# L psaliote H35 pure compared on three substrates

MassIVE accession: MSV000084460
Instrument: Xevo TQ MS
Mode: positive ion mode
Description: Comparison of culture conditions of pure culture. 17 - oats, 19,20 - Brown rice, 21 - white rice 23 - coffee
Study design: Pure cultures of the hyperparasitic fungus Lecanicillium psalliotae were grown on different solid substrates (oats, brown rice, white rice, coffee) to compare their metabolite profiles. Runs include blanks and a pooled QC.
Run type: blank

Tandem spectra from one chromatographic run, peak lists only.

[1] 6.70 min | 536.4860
| m/z | rel. int. |
|---|---|
| 518.493 | 20 |
| 507.496 | 11 |
| 506.492 | 15 |
| 282.276 | 21 |
| 281.187 | 31 |
| 281.057 | 13 |
| 265.280 | 13 |
| 264.270 | 100 |
| 252.272 | 25 |
| 173.086 | 9 |

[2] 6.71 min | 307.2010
| m/z | rel. int. |
|---|---|
| 285.010 | 9 |
| 268.992 | 31 |
| 268.011 | 6 |
| 267.995 | 23 |
| 267.000 | 100 |
| 266.014 | 7 |
| 265.025 | 10 |
| 265.007 | 7 |
| 199.152 | 6 |
| 183.115 | 9 |

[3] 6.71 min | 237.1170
| m/z | rel. int. |
|---|---|
| 223.151 | 58 |
| 210.984 | 71 |
| 195.110 | 74 |
| 195.088 | 50 |
| 194.954 | 53 |
| 171.119 | 50 |
| 167.060 | 100 |
| 155.079 | 61 |
| 151.022 | 56 |
| 143.087 | 81 |

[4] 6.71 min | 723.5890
| m/z | rel. int. |
|---|---|
| 706.617 | 3 |
| 392.306 | 3 |
| 391.308 | 7 |
| 379.338 | 5 |
| 364.277 | 3 |
| 346.257 | 19 |
| 345.253 | 100 |
| 344.247 | 6 |
| 253.195 | 5 |
| 117.068 | 3 |

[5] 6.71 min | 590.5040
| m/z | rel. int. |
|---|---|
| 590.501 | 6 |
| 531.495 | 20 |
| 530.493 | 29 |
| 350.303 | 14 |
| 277.281 | 17 |
| 277.268 | 15 |
| 276.268 | 100 |
| 266.244 | 6 |
| 259.244 | 18 |
| 147.120 | 6 |

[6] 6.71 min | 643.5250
| m/z | rel. int. |
|---|---|
| 643.527 | 100 |
| 624.510 | 1 |
| 599.522 | 2 |
| 388.270 | 1 |
| 363.270 | 1 |
| 361.267 | 2 |
| 305.253 | 1 |
| 304.260 | 1 |
| 253.109 | 1 |
| 179.115 | 1 |

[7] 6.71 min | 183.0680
| m/z | rel. int. |
|---|---|
| 168.097 | 16 |
| 168.049 | 10 |
| 167.080 | 13 |
| 167.059 | 9 |
| 156.093 | 12 |
| 143.982 | 26 |
| 143.083 | 11 |
| 141.986 | 44 |
| 100.958 | 100 |
| 98.963 | 9 |

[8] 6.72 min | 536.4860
| m/z | rel. int. |
|---|---|
| 518.487 | 19 |
| 506.498 | 11 |
| 282.277 | 16 |
| 281.199 | 18 |
| 281.181 | 10 |
| 265.277 | 22 |
| 264.269 | 100 |
| 252.274 | 23 |
| 207.191 | 11 |
| 147.118 | 18 |

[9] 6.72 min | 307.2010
| m/z | rel. int. |
|---|---|
| 268.997 | 16 |
| 268.979 | 32 |
| 268.013 | 8 |
| 267.993 | 30 |
| 266.999 | 100 |
| 265.023 | 34 |
| 201.164 | 10 |
| 185.135 | 9 |
| 159.121 | 8 |
| 155.084 | 7 |

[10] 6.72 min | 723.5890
| m/z | rel. int. |
|---|---|
| 723.594 | 20 |
| 685.422 | 6 |
| 391.303 | 8 |
| 391.285 | 3 |
| 380.340 | 3 |
| 346.263 | 9 |
| 346.248 | 13 |
| 346.170 | 4 |
| 345.253 | 100 |
| 344.254 | 3 |

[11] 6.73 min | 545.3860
| m/z | rel. int. |
|---|---|
| 527.430 | 30 |
| 507.406 | 39 |
| 306.273 | 28 |
| 276.266 | 100 |
| 259.028 | 26 |
| 250.954 | 27 |
| 249.171 | 30 |

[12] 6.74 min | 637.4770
| m/z | rel. int. |
|---|---|
| 637.480 | 100 |
| 359.263 | 1 |
| 357.241 | 1 |
| 340.303 | 1 |
| 339.296 | 1 |
| 337.274 | 1 |
| 302.216 | 1 |
| 301.214 | 1 |
| 283.263 | 1 |
| 279.235 | 1 |

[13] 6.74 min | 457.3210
| m/z | rel. int. |
|---|---|
| 417.400 | 2 |
| 416.387 | 13 |
| 416.366 | 3 |
| 415.384 | 100 |
| 414.383 | 14 |
| 400.974 | 2 |
| 397.380 | 3 |
| 397.364 | 4 |
| 396.366 | 3 |
| 98.066 | 4 |

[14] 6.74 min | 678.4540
| m/z | rel. int. |
|---|---|
| 637.405 | 4 |
| 625.488 | 4 |
| 378.335 | 6 |
| 378.322 | 8 |
| 377.321 | 57 |
| 373.309 | 5 |
| 303.144 | 9 |
| 302.135 | 100 |
| 293.237 | 6 |
| 251.181 | 6 |

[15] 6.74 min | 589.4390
| m/z | rel. int. |
|---|---|
| 530.496 | 37 |
| 351.314 | 18 |
| 335.258 | 12 |
| 284.265 | 9 |
| 280.255 | 10 |
| 277.272 | 17 |
| 276.270 | 100 |
| 259.237 | 21 |
| 161.130 | 11 |
| 145.103 | 9 |

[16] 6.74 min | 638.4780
| m/z | rel. int. |
|---|---|
| 638.486 | 100 |
| 603.539 | 1 |
| 600.434 | 1 |
| 516.335 | 1 |
| 359.238 | 2 |
| 357.229 | 2 |
| 339.289 | 1 |
| 337.272 | 1 |
| 303.216 | 1 |
| 301.212 | 2 |

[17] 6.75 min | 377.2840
| m/z | rel. int. |
|---|---|
| 307.242 | 14 |
| 294.227 | 14 |
| 293.225 | 66 |
| 253.193 | 55 |
| 252.183 | 58 |
| 251.179 | 100 |
| 213.161 | 13 |
| 199.148 | 15 |
| 183.115 | 24 |
| 157.104 | 18 |

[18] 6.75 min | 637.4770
| m/z | rel. int. |
|---|---|
| 637.481 | 100 |
| 359.254 | 1 |
| 339.295 | 1 |
| 301.213 | 1 |
| 221.086 | 1 |

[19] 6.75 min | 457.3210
| m/z | rel. int. |
|---|---|
| 416.381 | 9 |
| 415.384 | 100 |
| 414.382 | 13 |
| 397.371 | 6 |
| 109.066 | 3 |
| 97.064 | 2 |

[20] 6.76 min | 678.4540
| m/z | rel. int. |
|---|---|
| 378.321 | 14 |
| 377.335 | 10 |
| 377.315 | 43 |
| 307.247 | 9 |
| 303.148 | 11 |
| 302.135 | 100 |
| 253.184 | 12 |
| 251.184 | 9 |
| 201.059 | 9 |
| 124.073 | 9 |

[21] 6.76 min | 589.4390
| m/z | rel. int. |
|---|---|
| 531.494 | 14 |
| 530.504 | 26 |
| 512.492 | 16 |
| 488.354 | 15 |
| 313.273 | 27 |
| 277.268 | 20 |
| 276.268 | 100 |
| 268.184 | 15 |
| 250.136 | 15 |
| 173.134 | 25 |

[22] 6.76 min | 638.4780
| m/z | rel. int. |
|---|---|
| 638.486 | 100 |
| 607.452 | 1 |
| 547.235 | 1 |
| 359.256 | 2 |
| 339.285 | 2 |
| 335.270 | 2 |
| 191.172 | 1 |
| 147.059 | 1 |
| 91.060 | 1 |
| 71.084 | 1 |

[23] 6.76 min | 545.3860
| m/z | rel. int. |
|---|---|
| 425.282 | 85 |
| 276.271 | 100 |

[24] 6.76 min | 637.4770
| m/z | rel. int. |
|---|---|
| 637.481 | 100 |
| 357.236 | 1 |
| 340.294 | 1 |
| 337.272 | 1 |
| 301.214 | 1 |
| 293.157 | 1 |
| 171.079 | 1 |

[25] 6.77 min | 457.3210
| m/z | rel. int. |
|---|---|
| 416.388 | 9 |
| 415.384 | 100 |
| 414.383 | 17 |
| 400.981 | 2 |
| 397.386 | 2 |
| 109.065 | 3 |
| 97.064 | 3 |

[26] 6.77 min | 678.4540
| m/z | rel. int. |
|---|---|
| 402.976 | 5 |
| 378.317 | 16 |
| 377.321 | 44 |
| 339.298 | 4 |
| 303.138 | 23 |
| 302.136 | 100 |
| 297.257 | 5 |
| 201.056 | 6 |
| 183.113 | 5 |
| 124.073 | 6 |

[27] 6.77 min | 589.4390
| m/z | rel. int. |
|---|---|
| 570.525 | 31 |
| 551.337 | 43 |
| 530.483 | 62 |
| 333.236 | 57 |
| 313.267 | 32 |
| 296.257 | 36 |
| 278.151 | 47 |
| 277.268 | 32 |
| 276.273 | 100 |
| 261.219 | 53 |

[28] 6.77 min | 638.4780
| m/z | rel. int. |
|---|---|
| 638.487 | 100 |
| 602.495 | 2 |
| 452.162 | 2 |
| 397.385 | 2 |
| 392.337 | 2 |
| 359.258 | 2 |
| 339.294 | 2 |
| 301.211 | 2 |
| 145.065 | 3 |
| 131.084 | 2 |

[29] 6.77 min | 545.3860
| m/z | rel. int. |
|---|---|
| 534.914 | 59 |
| 526.461 | 61 |
| 276.269 | 100 |
| 272.259 | 68 |
| 264.246 | 60 |
| 259.245 | 90 |

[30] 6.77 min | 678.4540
| m/z | rel. int. |
|---|---|
| 639.445 | 5 |
| 639.336 | 5 |
| 378.320 | 16 |
| 377.320 | 63 |
| 304.142 | 11 |
| 303.142 | 25 |
| 302.136 | 100 |
| 293.226 | 11 |
| 261.221 | 5 |
| 253.199 | 5 |

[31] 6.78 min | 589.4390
| m/z | rel. int. |
|---|---|
| 512.484 | 92 |
| 500.463 | 43 |
| 401.001 | 41 |
| 350.307 | 41 |
| 313.259 | 100 |
| 277.269 | 84 |
| 159.114 | 48 |
| 129.069 | 44 |
| 81.070 | 59 |
| 80.056 | 53 |

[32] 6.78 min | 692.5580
| m/z | rel. int. |
|---|---|
| 692.552 | 100 |
| 410.294 | 1 |
| 409.294 | 4 |
| 354.268 | 2 |
| 353.267 | 10 |

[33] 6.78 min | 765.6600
| m/z | rel. int. |
|---|---|
| 503.412 | 36 |
| 502.411 | 100 |
| 500.392 | 10 |
| 499.375 | 10 |
| 498.377 | 48 |
| 484.394 | 26 |
| 481.363 | 6 |
| 480.368 | 26 |
| 357.065 | 11 |
| 236.154 | 15 |

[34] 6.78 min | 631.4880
| m/z | rel. int. |
|---|---|
| 631.492 | 100 |
| 597.492 | 2 |
| 592.451 | 1 |
| 591.447 | 1 |
| 377.247 | 1 |
| 376.261 | 2 |
| 376.245 | 1 |
| 375.249 | 13 |
| 337.267 | 1 |
| 319.226 | 3 |

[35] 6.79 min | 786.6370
| m/z | rel. int. |
|---|---|
| 713.595 | 5 |
| 712.607 | 4 |
| 712.571 | 6 |
| 701.559 | 9 |
| 700.559 | 45 |
| 699.555 | 100 |
| 408.211 | 5 |
| 408.189 | 6 |
| 185.075 | 13 |
| 184.074 | 78 |

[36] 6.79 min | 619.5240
| m/z | rel. int. |
|---|---|
| 619.531 | 100 |
| 577.427 | 4 |
| 492.478 | 3 |
| 365.207 | 3 |
| 265.248 | 5 |
| 254.255 | 3 |
| 245.225 | 4 |
| 135.117 | 3 |
| 95.087 | 4 |
| 79.054 | 3 |

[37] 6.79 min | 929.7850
| m/z | rel. int. |
|---|---|
| 890.670 | 46 |
| 615.492 | 100 |
| 601.525 | 33 |
| 599.508 | 55 |
| 357.068 | 46 |
| 356.066 | 43 |
| 355.075 | 69 |
| 343.019 | 41 |
| 313.220 | 43 |
| 81.073 | 35 |

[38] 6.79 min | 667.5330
| m/z | rel. int. |
|---|---|
| 667.540 | 100 |
| 665.535 | 30 |
| 411.305 | 3 |
| 409.301 | 3 |
| 409.284 | 3 |
| 354.272 | 12 |
| 301.288 | 4 |
| 300.295 | 7 |
| 282.280 | 9 |
| 265.259 | 3 |

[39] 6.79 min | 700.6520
| m/z | rel. int. |
|---|---|
| 684.638 | 9 |
| 683.635 | 34 |
| 682.635 | 55 |
| 664.618 | 21 |
| 641.513 | 12 |
| 640.501 | 53 |
| 639.494 | 100 |
| 377.324 | 21 |
| 282.276 | 18 |
| 251.181 | 10 |

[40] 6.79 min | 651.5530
| m/z | rel. int. |
|---|---|
| 651.562 | 52 |
| 619.523 | 42 |
| 493.381 | 19 |
| 416.034 | 28 |
| 355.284 | 29 |
| 355.073 | 18 |
| 353.307 | 28 |
| 340.296 | 34 |
| 339.285 | 100 |
| 263.244 | 33 |

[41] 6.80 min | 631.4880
| m/z | rel. int. |
|---|---|
| 631.491 | 100 |
| 376.267 | 1 |
| 376.250 | 4 |
| 375.249 | 15 |
| 337.278 | 1 |
| 320.222 | 2 |
| 319.233 | 2 |
| 319.212 | 2 |
| 263.243 | 1 |
| 206.197 | 1 |

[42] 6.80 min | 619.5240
| m/z | rel. int. |
|---|---|
| 619.530 | 100 |
| 601.524 | 5 |
| 578.439 | 5 |
| 577.421 | 3 |
| 335.252 | 3 |
| 263.250 | 3 |
| 163.151 | 3 |
| 147.122 | 4 |
| 135.120 | 3 |
| 107.084 | 3 |

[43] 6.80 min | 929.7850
| m/z | rel. int. |
|---|---|
| 927.707 | 47 |
| 616.508 | 59 |
| 615.508 | 56 |
| 613.475 | 48 |
| 601.499 | 48 |
| 357.069 | 62 |
| 356.065 | 92 |
| 313.212 | 63 |
| 281.051 | 100 |
| 140.059 | 57 |

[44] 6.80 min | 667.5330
| m/z | rel. int. |
|---|---|
| 667.540 | 100 |
| 665.564 | 5 |
| 665.540 | 20 |
| 665.513 | 6 |
| 410.297 | 7 |
| 354.274 | 6 |
| 353.265 | 10 |
| 300.285 | 8 |
| 283.289 | 3 |
| 282.280 | 5 |

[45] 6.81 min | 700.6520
| m/z | rel. int. |
|---|---|
| 683.637 | 23 |
| 682.632 | 34 |
| 664.628 | 10 |
| 641.504 | 12 |
| 640.498 | 48 |
| 639.493 | 100 |
| 377.322 | 11 |
| 355.070 | 10 |
| 282.285 | 10 |
| 222.111 | 14 |

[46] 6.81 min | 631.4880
| m/z | rel. int. |
|---|---|
| 631.493 | 100 |
| 599.496 | 1 |
| 592.417 | 1 |
| 591.446 | 2 |
| 376.256 | 3 |
| 376.236 | 1 |
| 375.251 | 17 |
| 352.278 | 1 |
| 335.266 | 2 |
| 319.219 | 4 |

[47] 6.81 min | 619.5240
| m/z | rel. int. |
|---|---|
| 619.525 | 100 |
| 601.508 | 3 |
| 577.413 | 9 |
| 534.966 | 3 |
| 339.283 | 2 |
| 336.264 | 2 |
| 281.247 | 3 |
| 265.250 | 4 |
| 245.224 | 4 |
| 121.104 | 2 |

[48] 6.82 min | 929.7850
| m/z | rel. int. |
|---|---|
| 928.231 | 94 |
| 927.738 | 78 |
| 878.755 | 72 |
| 871.678 | 72 |
| 617.505 | 96 |
| 615.504 | 100 |
| 599.491 | 84 |
| 597.491 | 79 |
| 353.228 | 72 |
| 277.216 | 66 |

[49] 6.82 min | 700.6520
| m/z | rel. int. |
|---|---|
| 682.647 | 15 |
| 682.622 | 14 |
| 640.497 | 54 |
| 639.497 | 100 |
| 429.089 | 13 |
| 356.070 | 18 |
| 355.071 | 39 |
| 341.014 | 14 |
| 282.280 | 11 |
| 281.048 | 20 |

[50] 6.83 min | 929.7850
| m/z | rel. int. |
|---|---|
| 673.499 | 63 |
| 631.494 | 48 |
| 615.499 | 100 |
| 614.478 | 42 |
| 601.528 | 39 |
| 599.507 | 96 |
| 356.080 | 40 |
| 355.070 | 39 |
| 342.020 | 40 |
| 261.227 | 38 |

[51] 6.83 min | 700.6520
| m/z | rel. int. |
|---|---|
| 682.639 | 35 |
| 641.509 | 25 |
| 640.498 | 76 |
| 639.495 | 95 |
| 356.072 | 30 |
| 355.069 | 100 |
| 341.019 | 23 |
| 282.054 | 20 |
| 281.051 | 37 |
| 266.998 | 25 |

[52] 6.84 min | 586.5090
| m/z | rel. int. |
|---|---|
| 325.290 | 5 |
| 324.289 | 30 |
| 308.290 | 3 |
| 307.282 | 26 |
| 306.280 | 100 |
| 304.268 | 3 |

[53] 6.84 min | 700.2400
| m/z | rel. int. |
|---|---|
| 682.638 | 15 |
| 640.497 | 33 |
| 639.494 | 83 |
| 429.088 | 16 |
| 357.068 | 17 |
| 356.070 | 38 |
| 355.069 | 100 |
| 341.019 | 34 |
| 281.051 | 48 |
| 266.997 | 20 |

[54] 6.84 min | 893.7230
| m/z | rel. int. |
|---|---|
| 877.724 | 31 |
| 615.461 | 100 |
| 612.446 | 45 |
| 599.502 | 45 |
| 597.489 | 33 |
| 579.438 | 72 |
| 337.236 | 55 |
| 311.298 | 50 |
| 283.259 | 36 |
| 177.104 | 44 |

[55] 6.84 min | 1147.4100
| m/z | rel. int. |
|---|---|
| 430.091 | 14 |
| 429.087 | 24 |
| 357.064 | 10 |
| 356.070 | 29 |
| 355.071 | 100 |
| 343.016 | 12 |
| 342.020 | 13 |
| 341.018 | 47 |
| 281.051 | 30 |
| 266.998 | 24 |

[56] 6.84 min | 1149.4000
| m/z | rel. int. |
|---|---|
| 431.087 | 31 |
| 429.092 | 27 |
| 357.071 | 57 |
| 356.070 | 72 |
| 355.070 | 100 |
| 343.013 | 28 |
| 342.018 | 28 |
| 341.019 | 56 |
| 282.050 | 30 |
| 281.052 | 34 |

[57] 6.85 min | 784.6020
| m/z | rel. int. |
|---|---|
| 700.555 | 5 |
| 699.550 | 13 |
| 185.077 | 3 |
| 184.073 | 100 |
| 124.999 | 3 |
| 86.097 | 9 |

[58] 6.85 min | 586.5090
| m/z | rel. int. |
|---|---|
| 568.511 | 3 |
| 325.293 | 7 |
| 324.291 | 28 |
| 308.292 | 3 |
| 308.269 | 2 |
| 307.282 | 19 |
| 306.279 | 100 |

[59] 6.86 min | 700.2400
| m/z | rel. int. |
|---|---|
| 640.497 | 13 |
| 639.495 | 27 |
| 429.088 | 19 |
| 357.067 | 17 |
| 356.071 | 35 |
| 355.070 | 100 |
| 342.018 | 12 |
| 341.018 | 34 |
| 281.052 | 38 |
| 266.999 | 24 |

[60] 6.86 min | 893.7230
| m/z | rel. int. |
|---|---|
| 877.722 | 29 |
| 617.507 | 24 |
| 616.470 | 100 |
| 615.519 | 24 |
| 615.458 | 89 |
| 613.485 | 30 |
| 613.445 | 20 |
| 579.420 | 19 |
| 355.075 | 21 |
| 337.233 | 36 |
